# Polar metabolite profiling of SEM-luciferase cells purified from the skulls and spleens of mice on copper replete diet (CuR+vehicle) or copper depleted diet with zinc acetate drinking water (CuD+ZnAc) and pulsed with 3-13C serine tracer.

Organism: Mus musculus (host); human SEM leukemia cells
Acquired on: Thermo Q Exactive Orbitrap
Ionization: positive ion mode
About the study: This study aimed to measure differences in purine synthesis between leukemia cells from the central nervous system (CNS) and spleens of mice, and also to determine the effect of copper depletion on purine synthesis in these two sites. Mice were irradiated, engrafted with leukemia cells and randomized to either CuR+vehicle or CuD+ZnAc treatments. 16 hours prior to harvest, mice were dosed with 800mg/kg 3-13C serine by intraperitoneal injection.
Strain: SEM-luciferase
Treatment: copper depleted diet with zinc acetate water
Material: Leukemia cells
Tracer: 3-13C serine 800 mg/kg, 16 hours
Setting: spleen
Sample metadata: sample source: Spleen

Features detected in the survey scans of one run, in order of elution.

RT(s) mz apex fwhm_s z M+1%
550 208.095 1.1e5 15 - -
551 308.052 6.5e5 13 - -
551 335.044 3.4e5 24 - -
551 238.087 1.8e5 12 - -
551 330.032 1.6e5 8 - -
551 932.071 1.5e5 7 - -
551 370.312 1.2e5 8 - -
551 97.027 1.1e5 6 - -
553 184.066 7.1e5 18 - -
553 112.050 5.6e5 22 - -
553 343.279 1.9e5 68 - -
553 428.114 1.8e5 29 - -
553 533.047 1.6e5 10 - -
554 270.094 3.6e5 22 - -
554 263.047 1.7e5 18 - -
555 205.080 3.8e5 16 - -
555 511.063 1.6e5 8 - -
555 326.994 1.6e5 6 - -
555 372.976 1.4e5 10 - -
555 228.118 1.4e5 15 - -
555 146.080 1.2e5 9 - -
555 100.075 1.2e5 13 - -
556 256.088 3.5e5 33 - -
556 611.068 2.9e5 16 - -
556 360.133 2.4e5 39 - -
556 473.235 1.6e5 20 - -
556 340.012 1.5e5 26 - -
556 96.044 1.3e5 33 - -
556 283.069 1.2e5 10 - -
557 855.037 5.1e5 9 1 27
557 370.980 3.8e5 15 - -
557 352.994 2.9e5 9 - -
557 777.013 2.8e5 10 - -
557 251.179 2.3e5 119 - -
557 357.106 2.0e5 35 - -
557 471.971 2.0e5 14 - -
557 216.083 1.7e5 10 - -
557 174.127 1.5e5 21 - -
557 142.086 1.4e5 18 - -
557 143.044 1.3e5 12 - -
557 123.080 1.3e5 12 - -
557 203.061 1.1e5 7 - -
557 164.055 9.8e4 13 - -
558 347.009 7.0e5 16 - -
558 97.028 3.3e5 16 - -
558 465.963 2.3e5 17 - -
558 178.070 1.9e5 22 - -
558 294.072 1.8e5 26 - -
558 126.127 1.2e5 20 - -
559 752.040 1.8e5 7 - -
559 213.014 1.7e5 14 - -
559 505.980 1.6e5 6 - -
559 293.066 1.5e5 14 - -
561 363.036 7.8e5 20 - -
561 649.431 7.7e5 155 1 20
561 428.058 5.0e5 22 - -
561 158.044 2.8e5 17 - -
561 184.087 2.1e5 20 - -
561 144.986 1.9e5 24 - -
561 140.034 1.7e5 124 - -
561 210.110 1.7e5 29 - -
561 158.080 1.6e5 102 - -
561 320.095 1.6e5 13 - -
561 163.132 1.5e5 85 - -
561 180.065 1.2e5 25 - -
562 176.055 5.8e5 22 - -
562 278.077 4.5e5 26 - -
562 446.069 4.3e5 12 - -
562 247.087 4.2e5 23 - -
562 146.044 2.4e5 35 - -
562 246.110 2.1e5 12 - -
562 260.069 2.0e5 22 - -
562 251.081 1.9e5 13 - -
562 257.070 1.5e5 22 - -
562 267.187 1.5e5 15 - -
562 758.537 1.5e5 25 - -
562 506.224 1.3e5 7 - -
562 429.362 1.3e5 7 - -
562 188.127 1.2e5 20 - -
562 541.962 1.2e5 21 - -
562 162.008 1.1e5 8 - -
562 244.148 1.1e5 22 - -
562 161.063 1.0e5 8 - -
563 257.036 4.0e5 14 - -
563 260.045 3.5e5 13 - -
563 114.066 3.5e5 20 - -
563 410.051 1.7e5 15 - -
563 271.037 1.6e5 58 - -
563 155.106 1.5e5 22 - -
563 403.096 1.4e5 24 - -
563 198.075 1.3e5 15 - -
563 199.143 1.0e5 9 - -
564 191.065 6.4e5 23 - -
564 422.013 4.7e5 13 - -
564 174.997 4.4e5 22 - -
564 159.156 3.0e5 156 - -
564 319.050 3.0e5 23 - -
564 245.060 2.5e5 29 - -
564 71.939 2.0e5 118 - -
564 263.046 1.7e5 9 - -
564 187.079 1.6e5 9 - -
564 343.107 1.6e5 22 - -
564 209.042 1.5e5 88 - -
564 156.028 1.5e5 18 - -
564 239.061 1.4e5 18 - -
564 426.966 1.4e5 7 - -
564 245.188 1.3e5 14 - -
564 160.096 1.3e5 21 - -
564 242.207 1.1e5 8 - -
564 242.170 1.1e5 14 - -
564 347.081 1.1e5 9 - -
564 198.112 1.0e5 14 - -
565 404.987 7.2e5 15 - -
565 233.022 5.9e5 14 - -
565 255.002 5.8e5 21 - -
565 168.065 3.4e5 18 - -
565 289.045 2.9e5 44 - -
565 236.993 2.6e5 33 - -
565 131.117 2.6e5 36 - -
565 297.023 2.5e5 13 - -
565 126.054 2.2e5 21 - -
565 322.063 2.1e5 22 - -
565 407.021 2.0e5 13 - -
565 646.009 1.7e5 10 - -
565 151.096 1.5e5 29 - -
565 128.034 1.3e5 18 - -
565 215.064 1.1e5 9 - -
565 189.086 1.1e5 6 - -
565 140.070 1.1e5 28 - -
565 276.062 9.0e4 6 - -
566 174.039 6.1e5 15 - -
566 131.033 4.6e5 24 - -
566 402.065 3.4e5 9 - -
566 652.018 3.3e5 12 - -
566 296.086 3.1e5 22 - -
566 324.078 2.2e5 36 - -
566 248.071 2.0e5 29 - -
566 123.043 1.7e5 12 - -
566 811.572 1.5e5 32 - -
566 234.092 1.5e5 10 - -
566 314.096 1.5e5 14 - -
566 113.023 1.4e5 24 - -
566 658.475 1.2e5 10 - -
566 621.972 1.1e5 10 - -
566 264.064 9.7e4 15 - -
568 239.027 8.0e5 12 - -
568 112.039 7.1e5 43 - -
568 307.054 4.4e5 20 - -
568 325.062 4.2e5 17 - -
568 224.073 2.4e5 31 - -
568 156.987 2.2e5 25 - -
568 255.058 2.0e5 10 - -
568 340.071 1.8e5 12 - -
568 353.091 1.8e5 24 - -
568 427.062 1.4e5 10 - -
568 242.061 9.6e4 9 - -
569 375.072 1.7e5 66 - -
570 615.121 5.6e5 13 1 24
570 381.024 2.4e5 24 - -
570 86.060 1.4e5 73 - -
571 844.407 3.8e5 32 1 59
571 771.057 2.4e5 8 - -
571 461.180 1.1e5 12 - -
572 232.077 3.1e5 43 - -
572 262.095 2.7e5 29 - -
572 276.109 2.0e5 28 - -
573 245.036 7.3e5 12 - -
573 377.998 1.6e5 16 - -
573 156.065 1.1e5 99 - -
573 135.080 1.1e5 10 - -
573 965.075 1.1e5 12 - -
573 73.076 9.9e4 9 - -
574 484.076 4.0e5 18 - -
574 890.098 2.3e5 7 - -
574 275.079 2.2e5 28 - -
574 190.107 2.1e5 84 - -
574 532.086 2.0e5 14 - -
574 591.003 1.3e5 8 - -
574 324.275 1.2e5 13 - -
576 386.041 1.5e5 6 - -
576 172.188 1.3e5 227 - -
576 420.296 9.8e4 9 - -
577 512.022 6.8e5 14 - -
577 142.032 3.8e5 21 - -
577 325.078 3.1e5 17 - -
577 165.011 2.4e5 22 - -
577 710.041 2.3e5 9 - -
577 109.076 1.6e5 22 - -
577 158.117 1.4e5 14 - -
577 241.044 1.3e5 10 - -
577 164.127 1.1e5 8 - -
577 156.149 1.1e5 9 - -
577 133.079 1.1e5 18 - -
577 112.086 1.0e5 8 - -
577 162.008 1.0e5 7 - -
577 224.125 8.9e4 13 - -
578 342.996 3.4e5 17 - -
578 772.080 3.4e5 9 - -
578 386.990 2.6e5 17 - -
578 233.062 2.3e5 15 - -
